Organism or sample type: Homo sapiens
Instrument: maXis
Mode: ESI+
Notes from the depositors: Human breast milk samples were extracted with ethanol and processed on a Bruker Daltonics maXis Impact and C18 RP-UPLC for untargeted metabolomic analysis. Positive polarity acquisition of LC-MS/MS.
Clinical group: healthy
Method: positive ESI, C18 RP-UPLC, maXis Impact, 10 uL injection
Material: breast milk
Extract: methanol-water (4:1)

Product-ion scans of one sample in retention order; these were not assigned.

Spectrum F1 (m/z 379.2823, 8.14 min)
86.9545 -> I=8
113.0168 -> I=8
127.0012 -> I=11
132.9777 -> I=10
141.0014 -> I=8
174.9927 -> I=10
190.9981 -> I=9
231.0309 -> I=10
265.2723 -> I=7
283.0963 -> I=8
333.1493 -> I=12
334.1529 -> I=14
335.1676 -> I=8
340.2188 -> I=9
352.1671 -> I=11
354.1829 -> I=12
377.1891 -> I=8
379.2807 -> I=100

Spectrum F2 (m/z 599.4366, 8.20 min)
319.1927 -> I=21
320.1974 -> I=9
321.2234 -> I=3
337.2053 -> I=100
338.2097 -> I=21
339.2067 -> I=3
355.2173 -> I=14
356.2213 -> I=2

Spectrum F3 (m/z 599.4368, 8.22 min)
319.1943 -> I=30
320.1960 -> I=4
321.2007 -> I=2
337.2056 -> I=100
337.3925 -> I=3
338.2050 -> I=14
339.2185 -> I=3
355.2144 -> I=22
356.2203 -> I=4

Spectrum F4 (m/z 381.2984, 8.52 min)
131.0012 -> I=32
134.9942 -> I=19
140.9839 -> I=32
157.0158 -> I=17
161.0136 -> I=33
167.0359 -> I=21
169.0175 -> I=27
170.9954 -> I=44
171.0326 -> I=18
174.9888 -> I=67
181.0518 -> I=38
185.0089 -> I=85
189.0058 -> I=100
191.0001 -> I=23
195.0664 -> I=21
199.0261 -> I=34
203.0245 -> I=49
205.0169 -> I=20

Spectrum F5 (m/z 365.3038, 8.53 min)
249.0547 -> I=32
340.2263 -> I=38
365.2992 -> I=100

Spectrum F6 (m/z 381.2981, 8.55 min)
130.9993 -> I=46
132.9982 -> I=24
145.0177 -> I=22
149.0105 -> I=41
153.0223 -> I=33
157.0150 -> I=27
170.9966 -> I=67
171.0299 -> I=43
174.9910 -> I=56
176.9839 -> I=31
181.0511 -> I=21
185.0112 -> I=94
187.0052 -> I=28
189.0074 -> I=100
191.0016 -> I=52
199.0266 -> I=46
201.0228 -> I=38
203.0219 -> I=49

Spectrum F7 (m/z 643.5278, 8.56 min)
171.0322 -> I=1
173.0199 -> I=1
184.0764 -> I=4
200.0616 -> I=1
250.1278 -> I=1
265.0795 -> I=1
284.2914 -> I=1
305.2487 -> I=2
339.2201 -> I=1
339.2883 -> I=10
340.3018 -> I=1
345.1902 -> I=1
357.2216 -> I=1
361.2733 -> I=5
362.2798 -> I=1
641.4313 -> I=2
641.9391 -> I=2
643.5302 -> I=100

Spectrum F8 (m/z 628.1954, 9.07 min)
167.0584 -> I=16
223.0644 -> I=77
225.0471 -> I=26
267.0077 -> I=13
281.0549 -> I=13
285.0118 -> I=37
286.0132 -> I=9
287.0125 -> I=11
299.0625 -> I=47
300.0638 -> I=21
303.0243 -> I=18
355.0691 -> I=100
356.0728 -> I=22
357.0706 -> I=15
359.0306 -> I=27
371.1014 -> I=30
373.0875 -> I=22
429.0840 -> I=16

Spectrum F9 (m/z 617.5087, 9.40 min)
107.0853 -> I=22
193.1268 -> I=21
227.0562 -> I=20
284.8137 -> I=20
297.8147 -> I=21
302.9638 -> I=20
327.9664 -> I=19
413.9724 -> I=29
415.9716 -> I=47
416.0207 -> I=19
455.9957 -> I=24
475.9879 -> I=24
477.9970 -> I=52
540.0132 -> I=100
558.0264 -> I=33
596.4175 -> I=19
608.1413 -> I=19
617.5146 -> I=73

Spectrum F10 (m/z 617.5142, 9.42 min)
87.0430 -> I=16
203.9741 -> I=13
242.9387 -> I=16
264.2722 -> I=14
265.2617 -> I=19
331.9532 -> I=15
342.9104 -> I=13
351.9593 -> I=33
370.1426 -> I=13
370.9493 -> I=14
413.9858 -> I=25
451.3413 -> I=28
455.9927 -> I=18
477.9830 -> I=40
540.0064 -> I=100
558.0236 -> I=30
594.4545 -> I=12
617.5087 -> I=65

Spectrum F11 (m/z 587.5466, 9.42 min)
184.0743 -> I=7
321.0117 -> I=6
511.1679 -> I=6
544.8210 -> I=5
558.0174 -> I=14
587.5471 -> I=100

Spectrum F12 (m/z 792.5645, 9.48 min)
91.0595 -> I=7
123.1155 -> I=6
124.9987 -> I=8
162.0850 -> I=7
175.1507 -> I=8
184.0746 -> I=100
185.0779 -> I=20
263.2346 -> I=7
337.2851 -> I=8
341.2975 -> I=7
354.2959 -> I=5
603.5417 -> I=9
604.5338 -> I=64
605.5446 -> I=17
606.5462 -> I=11
651.5339 -> I=32
652.5298 -> I=22
789.6106 -> I=8

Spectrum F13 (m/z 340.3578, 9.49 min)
88.0747 -> I=5
98.1042 -> I=4
238.1543 -> I=5
256.2527 -> I=3
268.2724 -> I=4
270.3152 -> I=5
297.3414 -> I=3
338.3389 -> I=10
340.3591 -> I=100

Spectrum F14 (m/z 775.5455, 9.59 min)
117.0921 -> I=11
175.1304 -> I=13
184.0730 -> I=100
185.0797 -> I=15
233.1770 -> I=15
292.3018 -> I=10
313.1968 -> I=13
385.2734 -> I=18
387.2930 -> I=15
389.2487 -> I=10
389.3044 -> I=8
390.2741 -> I=13
447.2921 -> I=17
505.3566 -> I=10
599.4294 -> I=8
621.4229 -> I=15
633.5788 -> I=35
634.5729 -> I=8

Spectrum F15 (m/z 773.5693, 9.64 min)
97.1000 -> I=10
115.0774 -> I=11
120.9647 -> I=12
157.1185 -> I=11
175.1350 -> I=11
184.0721 -> I=100
233.1763 -> I=21
293.2880 -> I=11
385.2778 -> I=15
389.2550 -> I=19
441.3218 -> I=15
505.3305 -> I=15
563.3663 -> I=13
621.4010 -> I=12
621.4308 -> I=12
633.5795 -> I=33
634.5833 -> I=26
737.4994 -> I=12

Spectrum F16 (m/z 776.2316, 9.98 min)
167.0569 -> I=23
223.0643 -> I=43
281.0510 -> I=15
285.0102 -> I=25
286.0105 -> I=12
297.0872 -> I=19
299.0618 -> I=57
300.0617 -> I=13
301.0642 -> I=12
355.0699 -> I=100
356.0729 -> I=30
357.0672 -> I=14
359.0280 -> I=39
360.0288 -> I=29
371.1025 -> I=36
373.0888 -> I=17
415.0309 -> I=11
429.0907 -> I=27

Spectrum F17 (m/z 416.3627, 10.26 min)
122.0770 -> I=5
123.0763 -> I=3
130.0817 -> I=3
150.0652 -> I=27
151.0750 -> I=100
152.0792 -> I=27
159.0939 -> I=3
161.0994 -> I=4
164.0832 -> I=4
176.0782 -> I=3
177.0923 -> I=9
187.1148 -> I=3
191.1078 -> I=25
194.0916 -> I=3
205.1217 -> I=8
206.1244 -> I=4
371.2451 -> I=4
416.3646 -> I=21
